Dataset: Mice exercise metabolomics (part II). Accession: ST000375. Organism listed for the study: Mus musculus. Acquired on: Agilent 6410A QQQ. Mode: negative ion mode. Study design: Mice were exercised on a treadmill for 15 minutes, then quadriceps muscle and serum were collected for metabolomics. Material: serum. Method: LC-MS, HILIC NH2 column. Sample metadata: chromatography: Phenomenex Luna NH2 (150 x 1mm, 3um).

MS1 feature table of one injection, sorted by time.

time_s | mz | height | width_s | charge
1615 | 416.275 | 1.4e3 | 30 | -
1615 | 394.983 | 1.4e3 | 5 | -
1615 | 444.246 | 1.4e3 | 48 | -
1615 | 196.914 | 1.3e3 | 13 | -
1615 | 502.264 | 1.2e3 | 16 | -
1615 | 446.254 | 9.0e2 | 37 | -
1615 | 197.003 | 8.5e2 | 39 | -
1615 | 185.161 | 7.5e2 | 18 | -
1616 | 285.104 | 2.2e3 | 17 | -
1616 | 219.851 | 2.1e3 | 6 | -
1616 | 449.295 | 2.0e3 | 40 | -
1616 | 460.240 | 1.0e3 | 35 | -
1616 | 330.087 | 9.9e2 | 65 | -
1616 | 435.286 | 9.4e2 | 27 | -
1616 | 195.041 | 9.1e2 | 22 | -
1616 | 502.270 | 9.1e2 | 7 | -
1616 | 527.287 | 9.0e2 | 7 | -
1616 | 235.119 | 7.6e2 | 23 | -
1616 | 530.314 | 7.5e2 | 5 | -
1617 | 199.179 | 1.7e3 | 12 | -
1617 | 271.166 | 1.7e3 | 26 | -
1617 | 390.260 | 1.5e3 | 16 | -
1617 | 513.301 | 1.4e3 | 31 | -
1617 | 380.984 | 1.4e3 | 20 | -
1617 | 253.024 | 1.2e3 | 17 | -
1617 | 407.285 | 1.2e3 | 22 | -
1617 | 519.283 | 1.1e3 | 24 | -
1617 | 499.285 | 1.0e3 | 30 | -
1617 | 236.189 | 9.1e2 | 13 | -
1617 | 480.978 | 8.9e2 | 13 | -
1617 | 116.969 | 7.9e2 | 57 | -
1618 | 447.278 | 1.6e3 | 23 | -
1618 | 544.970 | 1.1e3 | 10 | -
1619 | 494.978 | 1.6e3 | 9 | -
1619 | 162.846 | 1.3e3 | 17 | -
1619 | 430.982 | 1.1e3 | 11 | -
1619 | 435.293 | 9.0e2 | 11 | -
1619 | 497.290 | 8.1e2 | 13 | -
1620 | 644.965 | 1.2e3 | 16 | -
1620 | 545.297 | 1.2e3 | 42 | -
1620 | 594.969 | 1.2e3 | 9 | -
1620 | 473.284 | 9.9e2 | 18 | -
1621 | 501.272 | 1.6e3 | 16 | -
1621 | 327.028 | 1.4e3 | 18 | -
1621 | 160.850 | 1.3e3 | 21 | -
1621 | 326.033 | 9.9e2 | 14 | -
1621 | 318.158 | 8.3e2 | 32 | -
1622 | 635.361 | 2.1e3 | 50 | 1
1622 | 221.850 | 1.8e3 | 68 | -
1622 | 186.981 | 1.5e3 | 21 | -
1622 | 249.982 | 8.5e2 | 14 | -
1622 | 288.076 | 7.6e2 | 19 | -
1623 | 299.827 | 1.9e3 | 59 | -
1623 | 281.255 | 1.9e3 | 12 | -
1623 | 345.096 | 1.8e3 | 41 | -
1623 | 463.279 | 1.6e3 | 30 | -
1623 | 59.020 | 1.2e3 | 29 | -
1623 | 390.257 | 1.2e3 | 14 | -
1623 | 285.057 | 1.2e3 | 7 | -
1623 | 241.224 | 1.1e3 | 7 | -
1623 | 293.185 | 8.6e2 | 10 | -
1623 | 136.899 | 8.4e2 | 28 | -
1623 | 316.071 | 8.1e2 | 28 | -
1623 | 117.009 | 8.1e2 | 13 | -
1624 | 530.321 | 9.2e2 | 18 | -
1624 | 331.111 | 9.0e2 | 7 | -
1624 | 289.106 | 8.3e2 | 23 | -
1624 | 432.263 | 7.8e2 | 16 | -
1625 | 377.092 | 1.5e3 | 48 | -
1625 | 192.077 | 1.2e3 | 11 | -
1625 | 280.989 | 9.9e2 | 23 | -
1625 | 527.281 | 8.4e2 | 13 | -
1625 | 694.955 | 8.3e2 | 12 | -
1625 | 502.267 | 8.2e2 | 9 | -
1625 | 419.220 | 8.0e2 | 33 | -
1626 | 312.916 | 2.2e3 | 6 | -
1626 | 581.371 | 1.2e3 | 40 | -
1626 | 486.261 | 1.0e3 | 44 | -
1626 | 485.273 | 9.8e2 | 7 | -
1626 | 472.257 | 9.7e2 | 40 | -
1626 | 290.915 | 8.9e2 | 10 | -
1626 | 475.297 | 8.4e2 | 21 | -
1626 | 121.036 | 8.3e2 | 37 | -
1626 | 276.055 | 8.1e2 | 16 | -
1626 | 260.926 | 7.4e2 | 9 | -
1627 | 219.852 | 2.1e3 | 59 | -
1627 | 607.380 | 1.2e3 | 12 | -
1627 | 407.280 | 1.0e3 | 9 | -
1627 | 212.938 | 9.2e2 | 54 | -
1627 | 465.290 | 8.3e2 | 17 | -
1627 | 211.072 | 7.8e2 | 13 | -
1628 | 263.065 | 1.4e3 | 15 | -
1628 | 477.272 | 1.3e3 | 35 | -
1628 | 529.285 | 1.0e3 | 5 | -
1628 | 234.009 | 8.7e2 | 36 | -
1628 | 262.072 | 8.2e2 | 5 | -
1628 | 293.181 | 7.6e2 | 14 | -
1628 | 665.340 | 7.4e2 | 14 | -
1628 | 271.089 | 7.4e2 | 7 | -
1629 | 494.976 | 9.1e2 | 15 | -
1630 | 209.073 | 1.5e3 | 31 | -
1630 | 329.098 | 9.9e2 | 8 | -
1630 | 485.280 | 9.7e2 | 10 | -
1630 | 199.811 | 9.1e2 | 31 | -
1631 | 447.274 | 1.3e3 | 7 | -
1631 | 531.293 | 8.1e2 | 16 | -
1632 | 444.978 | 1.0e3 | 8 | -
1632 | 275.113 | 9.9e2 | 31 | -
1632 | 347.096 | 9.1e2 | 44 | -
1632 | 259.926 | 9.1e2 | 9 | -
1632 | 290.910 | 8.3e2 | 5 | -
1632 | 502.275 | 8.3e2 | 8 | -
1633 | 341.039 | 1.4e3 | 22 | -
1633 | 326.037 | 9.9e2 | 10 | -
1633 | 473.276 | 9.7e2 | 14 | -
1634 | 259.823 | 1.2e3 | 19 | -
1634 | 637.357 | 1.0e3 | 45 | -
1634 | 504.283 | 8.4e2 | 6 | -
1634 | 607.388 | 7.6e2 | 22 | -
1635 | 177.049 | 1.4e3 | 56 | -
1635 | 513.304 | 1.2e3 | 14 | -
1635 | 423.101 | 8.1e2 | 41 | -
1636 | 263.061 | 1.5e3 | 25 | -
1636 | 268.909 | 1.3e3 | 24 | -
1636 | 331.113 | 1.1e3 | 16 | -
1636 | 529.293 | 9.5e2 | 53 | -
1636 | 473.284 | 8.6e2 | 14 | -
1637 | 250.990 | 1.8e3 | 24 | -
1637 | 265.157 | 1.5e3 | 5 | -
1637 | 192.078 | 1.2e3 | 24 | -
1637 | 280.993 | 9.5e2 | 10 | -
1637 | 459.310 | 8.3e2 | 15 | -
1637 | 274.886 | 8.1e2 | 19 | -
1637 | 517.286 | 8.0e2 | 7 | -
1637 | 333.807 | 7.9e2 | 45 | -
1638 | 501.276 | 1.4e3 | 11 | -
1638 | 444.249 | 1.3e3 | 18 | -
1638 | 327.027 | 1.3e3 | 9 | -
1638 | 196.913 | 1.2e3 | 11 | -
1638 | 332.926 | 1.2e3 | 15 | -
1639 | 515.290 | 1.1e3 | 29 | -
1640 | 326.031 | 1.1e3 | 5 | -
1640 | 162.845 | 9.0e2 | 33 | -
1640 | 272.888 | 7.4e2 | 8 | -
1642 | 517.280 | 8.9e2 | 12 | -
1642 | 288.072 | 7.5e2 | 28 | -
1643 | 265.155 | 1.9e3 | 28 | -
1643 | 461.277 | 1.1e3 | 6 | -
1643 | 447.277 | 1.1e3 | 12 | -
1643 | 326.035 | 9.4e2 | 21 | -
1644 | 345.098 | 1.3e3 | 10 | -
1644 | 432.263 | 7.8e2 | 8 | -
1644 | 250.051 | 7.8e2 | 15 | -
1644 | 271.094 | 7.5e2 | 15 | -
1645 | 366.894 | 1.5e3 | 62 | -
1645 | 289.916 | 1.2e3 | 24 | -
1645 | 365.892 | 9.0e2 | 15 | -
1646 | 327.022 | 1.8e3 | 26 | -
1646 | 214.921 | 1.5e3 | 58 | -
1646 | 388.140 | 9.6e2 | 39 | -
1646 | 334.154 | 9.2e2 | 24 | -
1647 | 297.828 | 1.9e3 | 38 | -
1647 | 143.115 | 1.6e3 | 47 | -
1647 | 211.939 | 1.4e3 | 41 | -
1647 | 253.022 | 1.2e3 | 9 | -
1647 | 195.041 | 1.1e3 | 21 | -
1647 | 661.370 | 9.7e2 | 30 | -
1647 | 290.912 | 8.8e2 | 15 | -
1647 | 291.105 | 8.0e2 | 25 | -
1647 | 270.944 | 7.6e2 | 17 | -
1648 | 287.918 | 2.0e3 | 96 | -
1648 | 332.921 | 1.0e3 | 47 | -
1648 | 316.067 | 9.8e2 | 29 | -
1648 | 272.892 | 9.3e2 | 8 | -
1648 | 230.993 | 8.5e2 | 30 | -
1649 | 197.000 | 7.9e2 | 9 | -
1650 | 160.847 | 9.3e2 | 41 | -
1650 | 211.070 | 8.5e2 | 24 | -
1651 | 250.987 | 1.6e3 | 14 | -
1651 | 227.211 | 1.6e3 | 8 | -
1651 | 501.270 | 1.4e3 | 41 | -
1651 | 259.931 | 8.1e2 | 28 | -
1652 | 136.897 | 1.1e3 | 22 | -
1652 | 326.030 | 1.0e3 | 31 | -
1653 | 248.051 | 1.7e3 | 38 | -
1653 | 263.064 | 1.5e3 | 11 | -
1653 | 199.176 | 1.2e3 | 52 | -
1653 | 294.895 | 9.7e2 | 16 | -
1653 | 460.238 | 8.6e2 | 40 | -
1653 | 280.994 | 8.5e2 | 8 | -
1653 | 225.084 | 8.1e2 | 24 | -
1654 | 274.060 | 1.9e3 | 60 | -
1654 | 513.295 | 9.6e2 | 11 | -
1654 | 270.947 | 9.5e2 | 7 | -
1654 | 276.054 | 9.4e2 | 21 | -
1654 | 505.278 | 8.9e2 | 18 | -
1654 | 133.005 | 7.7e2 | 34 | -
1654 | 262.072 | 7.5e2 | 25 | -
1654 | 661.377 | 7.5e2 | 8 | -
1656 | 195.038 | 1.2e3 | 71 | -
1656 | 186.978 | 8.0e2 | 15 | -
1656 | 171.108 | 7.4e2 | 9 | -
1658 | 211.937 | 1.2e3 | 53 | -
1658 | 444.248 | 1.0e3 | 15 | -
1658 | 430.976 | 7.9e2 | 16 | -
1658 | 663.352 | 7.7e2 | 15 | -
1659 | 316.072 | 8.5e2 | 8 | -
1660 | 121.035 | 1.2e3 | 29 | -
1660 | 341.036 | 1.1e3 | 28 | -
1661 | 235.187 | 1.7e3 | 34 | -
1661 | 209.072 | 1.4e3 | 21 | -
1661 | 314.912 | 1.2e3 | 35 | -
1662 | 171.142 | 1.7e3 | 17 | -
1662 | 280.989 | 1.2e3 | 30 | -
1662 | 230.992 | 9.5e2 | 32 | -
1662 | 463.272 | 8.6e2 | 7 | -
1662 | 447.275 | 7.9e2 | 13 | -
1663 | 212.935 | 1.1e3 | 21 | -
1664 | 377.089 | 1.3e3 | 13 | -
1664 | 271.161 | 1.1e3 | 12 | -
1664 | 311.912 | 9.6e2 | 4 | -
1665 | 347.093 | 1.2e3 | 15 | -
1665 | 329.098 | 1.0e3 | 49 | -
1665 | 211.066 | 9.6e2 | 11 | -
1665 | 472.253 | 8.6e2 | 24 | -
1665 | 334.150 | 8.4e2 | 29 | -
1665 | 661.375 | 7.8e2 | 34 | -
1665 | 335.909 | 7.7e2 | 42 | -
1666 | 274.057 | 1.6e3 | 44 | -
1666 | 275.115 | 1.3e3 | 6 | -
1666 | 276.059 | 8.2e2 | 9 | -
1667 | 272.889 | 1.2e3 | 21 | -
1667 | 347.097 | 7.8e2 | 13 | -
1668 | 256.242 | 1.3e3 | 14 | -
1668 | 270.939 | 9.1e2 | 10 | -
1669 | 257.932 | 1.0e3 | 24 | -
1669 | 313.913 | 8.2e2 | 15 | -
1670 | 289.915 | 9.0e2 | 23 | -
1670 | 290.913 | 8.7e2 | 24 | -
1670 | 486.258 | 8.3e2 | 38 | -
1670 | 133.002 | 7.5e2 | 26 | -
1670 | 341.114 | 7.4e2 | 11 | -
1671 | 192.075 | 9.9e2 | 18 | -
1672 | 227.205 | 1.7e3 | 9 | -
1672 | 234.009 | 9.0e2 | 20 | -
1672 | 155.951 | 9.0e2 | 19 | -
1672 | 261.135 | 8.0e2 | 6 | -
1673 | 250.986 | 1.6e3 | 26 | -
1673 | 299.828 | 1.1e3 | 18 | -
1673 | 461.283 | 8.9e2 | 25 | -
1674 | 251.039 | 8.2e2 | 4 | -
1675 | 339.043 | 1.8e3 | 8 | 1
1675 | 345.095 | 1.6e3 | 40 | -
1675 | 329.103 | 8.9e2 | 7 | -
1675 | 129.099 | 7.8e2 | 13 | -
1676 | 515.282 | 8.4e2 | 25 | -
1677 | 330.930 | 1.7e3 | 13 | -
1677 | 293.182 | 1.0e3 | 50 | -
1677 | 259.822 | 9.5e2 | 35 | -
1678 | 325.029 | 2.2e3 | 5 | -
1678 | 271.165 | 9.8e2 | 48 | -
1679 | 134.903 | 2.0e3 | 8 | -
1679 | 219.854 | 1.9e3 | 11 | -
1679 | 433.302 | 1.0e3 | 8 | -
1679 | 419.016 | 9.3e2 | 23 | -
1679 | 416.276 | 8.6e2 | 22 | -
1679 | 133.006 | 7.4e2 | 9 | -
1681 | 209.075 | 1.7e3 | 17 | -
1681 | 177.047 | 1.7e3 | 29 | -
1681 | 289.915 | 9.5e2 | 49 | -
1682 | 364.898 | 2.0e3 | 11 | -
1682 | 272.894 | 1.1e3 | 8 | -
1682 | 160.850 | 7.5e2 | 10 | -
1683 | 143.114 | 1.9e3 | 31 | -
1683 | 219.851 | 1.5e3 | 57 | -
1684 | 156.951 | 1.2e3 | 29 | -
1684 | 270.945 | 1.1e3 | 17 | -
1684 | 433.299 | 1.1e3 | 20 | -
1684 | 136.897 | 1.1e3 | 35 | -
1684 | 513.299 | 8.2e2 | 31 | -
1685 | 248.049 | 1.9e3 | 27 | -
1685 | 221.852 | 1.2e3 | 8 | -
1685 | 192.078 | 9.8e2 | 10 | -
1685 | 337.905 | 8.4e2 | 50 | -
1686 | 129.097 | 7.7e2 | 57 | -
1687 | 341.037 | 9.6e2 | 48 | -
1687 | 470.256 | 8.4e2 | 14 | -
1688 | 327.022 | 1.4e3 | 49 | -
1688 | 155.953 | 1.1e3 | 20 | -
1688 | 419.020 | 9.1e2 | 11 | -
1689 | 447.275 | 7.5e2 | 22 | -
1690 | 255.830 | 1.8e3 | 10 | -
1690 | 263.064 | 1.4e3 | 14 | -
1690 | 256.242 | 1.2e3 | 21 | -
1690 | 195.815 | 9.0e2 | 13 | -
1692 | 275.114 | 1.1e3 | 30 | -
1692 | 212.936 | 9.2e2 | 50 | -
1692 | 250.049 | 8.3e2 | 10 | -
1692 | 316.071 | 8.0e2 | 36 | -
1692 | 225.083 | 7.9e2 | 31 | -
1692 | 276.938 | 7.8e2 | 15 | -
1693 | 489.285 | 1.1e3 | 46 | -
1693 | 257.928 | 9.3e2 | 20 | -
1693 | 280.991 | 9.0e2 | 7 | -
1694 | 366.890 | 1.2e3 | 12 | 1
1694 | 444.981 | 9.1e2 | 34 | -
1695 | 235.186 | 1.6e3 | 74 | -
1696 | 345.093 | 1.4e3 | 12 | -
1696 | 299.825 | 1.1e3 | 30 | -
1696 | 133.001 | 8.8e2 | 32 | -
1696 | 444.976 | 7.5e2 | 7 | -
1696 | 274.888 | 7.4e2 | 44 | -
1697 | 177.048 | 1.4e3 | 5 | -
1697 | 377.093 | 1.1e3 | 48 | -
1698 | 263.058 | 1.6e3 | 13 | -
1698 | 211.069 | 9.3e2 | 47 | -
1698 | 170.838 | 8.2e2 | 43 | -
1699 | 255.827 | 1.8e3 | 39 | -
1699 | 501.269 | 9.4e2 | 35 | -
1700 | 192.075 | 1.0e3 | 40 | -
1700 | 195.818 | 8.4e2 | 6 | -
1700 | 334.149 | 8.3e2 | 21 | -
1701 | 289.910 | 1.1e3 | 13 | -
1701 | 419.019 | 7.4e2 | 7 | -
1702 | 214.919 | 1.3e3 | 83 | -
1702 | 377.088 | 9.7e2 | 17 | -
1703 | 227.206 | 1.6e3 | 28 | -
1704 | 173.960 | 1.5e3 | 6 | -
1704 | 330.981 | 1.2e3 | 24 | -
1705 | 644.963 | 8.3e2 | 58 | -
1705 | 276.055 | 8.0e2 | 33 | -
1706 | 219.848 | 1.1e3 | 8 | -
1706 | 332.919 | 9.9e2 | 6 | -
1706 | 293.180 | 8.4e2 | 18 | -
1706 | 180.996 | 7.6e2 | 18 | -
1707 | 270.945 | 9.1e2 | 9 | -
1708 | 209.071 | 1.5e3 | 53 | -
1708 | 259.924 | 8.6e2 | 13 | -
1709 | 312.910 | 1.9e3 | 6 | -
1709 | 433.296 | 9.2e2 | 28 | -
1710 | 330.922 | 2.1e3 | 25 | -
1710 | 806.991 | 1.1e3 | 155 | -
1710 | 174.064 | 9.9e2 | 15 | -
1710 | 288.069 | 9.7e2 | 13 | -
1710 | 275.111 | 9.4e2 | 22 | -
1711 | 250.987 | 1.2e3 | 31 | -
1711 | 331.111 | 7.4e2 | 19 | -
1712 | 326.033 | 1.1e3 | 64 | -
1712 | 489.278 | 8.7e2 | 8 | -
1712 | 661.373 | 7.6e2 | 23 | -
1713 | 487.289 | 1.5e3 | 41 | -
1713 | 256.243 | 1.5e3 | 30 | -
1713 | 705.993 | 1.0e3 | 52 | -
1713 | 250.048 | 8.1e2 | 20 | -
1714 | 248.050 | 2.0e3 | 7 | -
1714 | 209.074 | 1.4e3 | 8 | -
1714 | 284.276 | 8.3e2 | 14 | -
1715 | 287.916 | 1.9e3 | 90 | -
1715 | 297.829 | 1.1e3 | 34 | -
1715 | 299.823 | 1.0e3 | 5 | -
1715 | 419.015 | 8.3e2 | 15 | -
1715 | 316.067 | 8.1e2 | 14 | -
1716 | 271.090 | 8.6e2 | 7 | -
1717 | 330.085 | 8.3e2 | 15 | -
1717 | 211.940 | 8.1e2 | 12 | -
1717 | 289.107 | 7.6e2 | 9 | -
1718 | 345.093 | 1.4e3 | 7 | -
1718 | 211.936 | 1.0e3 | 39 | -
1720 | 257.932 | 9.9e2 | 29 | -
1720 | 136.896 | 9.3e2 | 8 | -
1721 | 329.099 | 1.2e3 | 29 | -
1722 | 211.067 | 1.1e3 | 12 | -
1722 | 262.071 | 9.6e2 | 15 | -
1722 | 271.094 | 9.0e2 | 14 | -
1723 | 171.145 | 2.2e3 | 155 | -
1723 | 310.907 | 1.5e3 | 40 | -
1723 | 197.811 | 1.1e3 | 14 | -
1723 | 196.908 | 1.1e3 | 79 | -
1723 | 380.983 | 8.3e2 | 28 | -
1724 | 116.934 | 8.2e2 | 14 | -
1725 | 270.945 | 9.1e2 | 33 | -
1725 | 133.005 | 7.8e2 | 16 | -
1726 | 330.927 | 1.8e3 | 18 | -
1726 | 250.989 | 1.1e3 | 11 | -
1726 | 284.271 | 8.5e2 | 34 | -
1727 | 345.098 | 1.1e3 | 12 | -
1728 | 248.051 | 2.0e3 | 18 | -
1730 | 174.959 | 1.8e3 | 15 | -
1730 | 192.073 | 9.1e2 | 69 | -
1730 | 259.927 | 7.5e2 | 49 | -
1731 | 59.018 | 1.3e3 | 31 | -
1731 | 293.183 | 9.8e2 | 20 | -
1731 | 211.939 | 9.2e2 | 10 | -
1731 | 250.044 | 8.3e2 | 15 | -
1732 | 330.924 | 1.9e3 | 79 | -
1732 | 177.046 | 1.8e3 | 40 | -
1732 | 263.062 | 1.7e3 | 31 | -
1732 | 289.914 | 7.5e2 | 23 | -
1733 | 265.154 | 1.9e3 | 61 | -
1733 | 280.988 | 1.1e3 | 77 | -
